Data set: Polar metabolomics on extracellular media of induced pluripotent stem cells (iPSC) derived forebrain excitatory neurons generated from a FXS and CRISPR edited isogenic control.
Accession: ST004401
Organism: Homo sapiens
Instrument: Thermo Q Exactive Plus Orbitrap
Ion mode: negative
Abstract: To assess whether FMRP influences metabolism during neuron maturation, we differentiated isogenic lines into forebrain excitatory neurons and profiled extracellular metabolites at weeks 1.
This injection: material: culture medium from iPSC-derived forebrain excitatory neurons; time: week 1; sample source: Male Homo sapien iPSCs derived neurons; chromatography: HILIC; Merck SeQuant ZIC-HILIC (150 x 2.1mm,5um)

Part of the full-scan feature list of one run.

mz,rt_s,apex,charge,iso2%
414.082,479,4.6e4,-,-
119.047,480,2.2e5,-,-
122.063,480,1.4e5,-,-
281.073,480,1.2e5,-,-
75.027,480,9.5e4,-,-
275.056,480,7.6e4,-,-
135.029,480,6.7e4,-,-
90.932,480,4.2e4,-,-
296.099,480,4.1e4,-,-
413.085,480,3.8e4,-,-
237.091,481,2.5e5,1,3
329.139,481,8.0e4,1,-
118.055,482,2.5e5,-,-
242.052,482,1.8e5,-,-
207.080,482,1.5e5,-,-
118.091,482,1.3e5,-,-
118.056,482,1.2e5,-,-
292.017,482,8.6e4,-,-
103.998,482,7.4e4,-,-
422.114,482,5.4e4,-,-
146.965,482,4.7e4,-,-
175.024,482,4.5e4,-,-
211.083,482,4.4e4,-,-
84.044,482,3.2e4,-,-
460.168,482,9.0e4,1,-
244.084,483,7.1e4,-,-
118.063,483,6.8e4,-,-
115.014,483,6.4e4,-,-
143.070,483,4.4e4,-,-
136.014,483,4.1e4,-,-
240.100,483,4.0e4,-,-
312.173,483,3.2e4,-,-
118.046,485,2.1e5,-,-
196.072,485,5.7e4,-,-
131.043,485,4.1e4,-,-
298.097,485,3.5e4,-,-
126.030,485,3.4e4,-,-
271.091,485,1.4e5,1,-
100.039,486,1.4e5,-,-
200.053,486,1.1e5,-,-
197.057,486,4.3e4,-,-
221.104,486,3.5e4,-,-
176.056,488,2.5e5,-,-
329.040,488,1.0e5,-,-
152.001,488,9.9e4,-,-
212.053,488,8.2e4,-,-
165.091,488,6.9e4,-,-
331.036,488,5.2e4,-,-
317.085,488,5.2e4,-,-
399.046,488,4.3e4,-,-
195.067,488,4.2e4,-,-
170.081,488,4.1e4,-,-
458.125,488,3.5e4,-,-
239.040,489,1.9e5,-,-
143.034,489,1.5e5,-,-
307.103,489,9.4e4,-,-
172.957,489,6.6e4,-,-
83.013,489,5.5e4,-,-
262.094,489,3.6e4,-,-
353.096,489,3.4e4,-,-
248.065,489,3.2e4,-,-
417.188,489,4.4e4,-,-
119.034,490,1.3e5,-,-
158.054,490,6.8e4,-,-
132.029,490,5.0e4,-,-
154.946,490,3.3e4,-,-
176.043,492,2.8e5,-,-
89.042,492,1.3e5,-,-
228.990,492,8.3e4,-,-
366.049,492,6.7e4,-,-
130.929,492,6.0e4,-,-
211.097,492,4.9e4,-,-
282.034,492,4.8e4,-,-
335.129,492,4.6e4,1,23
359.120,492,3.9e4,-,-
283.030,492,8.5e4,-,-
160.081,493,2.2e5,-,-
117.019,493,1.4e5,-,-
176.082,493,8.0e4,-,-
95.013,493,6.3e4,-,-
92.046,493,5.7e4,-,-
137.054,493,4.6e4,-,-
192.077,493,4.4e4,-,-
255.100,494,8.0e4,1,-
223.073,494,7.3e4,-,-
155.058,495,2.5e5,-,-
187.072,495,1.3e5,-,-
316.115,495,1.1e5,-,-
94.040,495,7.6e4,-,-
547.169,495,7.5e4,1,-
76.003,495,6.7e4,-,-
286.102,495,6.0e4,-,-
135.970,495,6.0e4,-,-
122.054,495,5.9e4,-,-
112.050,495,5.9e4,-,-
79.029,495,5.4e4,-,-
361.008,495,4.8e4,1,-
349.162,495,4.6e4,-,-
344.095,495,4.6e4,-,-
270.111,495,4.2e4,-,-
250.085,495,3.5e4,-,-
141.029,495,3.3e4,-,-
258.047,495,3.3e4,-,-
273.111,495,3.3e4,-,-
97.028,496,3.7e4,-,-
368.050,496,3.2e4,-,-
85.028,498,2.6e5,-,-
326.129,498,1.1e5,-,-
346.056,498,6.6e4,1,-
158.071,499,1.1e5,-,-
99.007,499,6.5e4,-,-
108.032,499,5.5e4,-,-
239.065,499,3.7e4,-,-
227.093,499,3.7e4,-,-
208.062,499,3.2e4,-,-
230.039,500,1.8e5,-,-
229.988,500,1.0e5,-,-
335.095,500,8.0e4,-,-
468.170,500,5.4e4,1,-
215.057,500,4.4e4,-,-
329.078,500,4.2e4,-,-
117.055,500,3.3e4,-,-
490.165,501,4.2e4,1,-
253.121,501,3.4e4,-,-
119.024,502,2.8e5,-,-
146.035,502,2.7e5,-,-
184.062,502,2.5e5,-,-
138.066,502,2.5e5,-,-
214.073,502,2.4e5,-,-
213.089,502,2.4e5,-,-
158.046,502,2.4e5,-,-
190.073,502,2.4e5,-,-
103.002,502,2.4e5,-,-
116.024,502,2.3e5,-,-
165.018,502,2.2e5,-,-
210.078,502,2.2e5,-,-
108.055,502,2.1e5,-,-
164.046,502,2.1e5,-,-
94.003,502,2.1e5,-,-
161.082,502,1.9e5,-,-
120.019,502,1.9e5,-,-
188.057,502,1.9e5,-,-
150.030,502,1.9e5,-,-
196.062,502,1.8e5,-,-
135.030,502,1.8e5,-,-
134.071,502,1.8e5,-,-
152.046,502,1.8e5,-,-
228.089,502,1.7e5,-,-
200.094,502,1.7e5,-,-
205.073,502,1.7e5,-,-
135.055,502,1.7e5,-,-
225.089,502,1.7e5,-,-
185.082,502,1.7e5,-,-
114.018,502,1.7e5,-,-
174.078,502,1.7e5,-,-
97.039,502,1.6e5,-,-
199.062,502,1.6e5,-,-
147.030,502,1.6e5,-,-
159.030,502,1.5e5,-,-
146.058,502,1.5e5,-,-
174.066,502,1.5e5,-,-
178.061,502,1.5e5,-,-
156.056,502,1.4e5,-,-
200.057,502,1.4e5,-,-
169.051,502,1.4e5,-,-
243.100,502,1.4e5,-,-
111.055,502,1.4e5,-,-
119.060,502,1.4e5,-,-
140.045,502,1.4e5,-,-
199.073,502,1.4e5,-,-
211.073,502,1.4e5,-,-
151.050,502,1.4e5,-,-
96.055,502,1.3e5,-,-
164.082,502,1.3e5,-,-
139.050,502,1.3e5,-,-
155.035,502,1.3e5,-,-
94.029,502,1.3e5,-,-
138.030,502,1.3e5,-,-
89.013,502,1.3e5,-,-
162.078,502,1.3e5,-,-
191.093,502,1.3e5,-,-
158.035,502,1.3e5,-,-
229.084,502,1.3e5,-,-
142.040,502,1.2e5,-,-
135.066,502,1.2e5,-,-
165.077,502,1.2e5,-,-
76.003,502,1.2e5,-,-
241.084,502,1.1e5,-,-
170.046,502,1.1e5,-,-
177.041,502,1.1e5,-,-
239.105,502,1.1e5,-,-
101.071,502,1.0e5,-,-
215.093,502,1.0e5,-,-
240.089,502,1.0e5,-,-
185.046,502,1.0e5,-,-
203.057,502,9.9e4,-,-
135.019,502,9.7e4,-,-
361.087,502,9.6e4,1,-
176.046,502,9.2e4,-,-
226.073,502,9.2e4,-,-
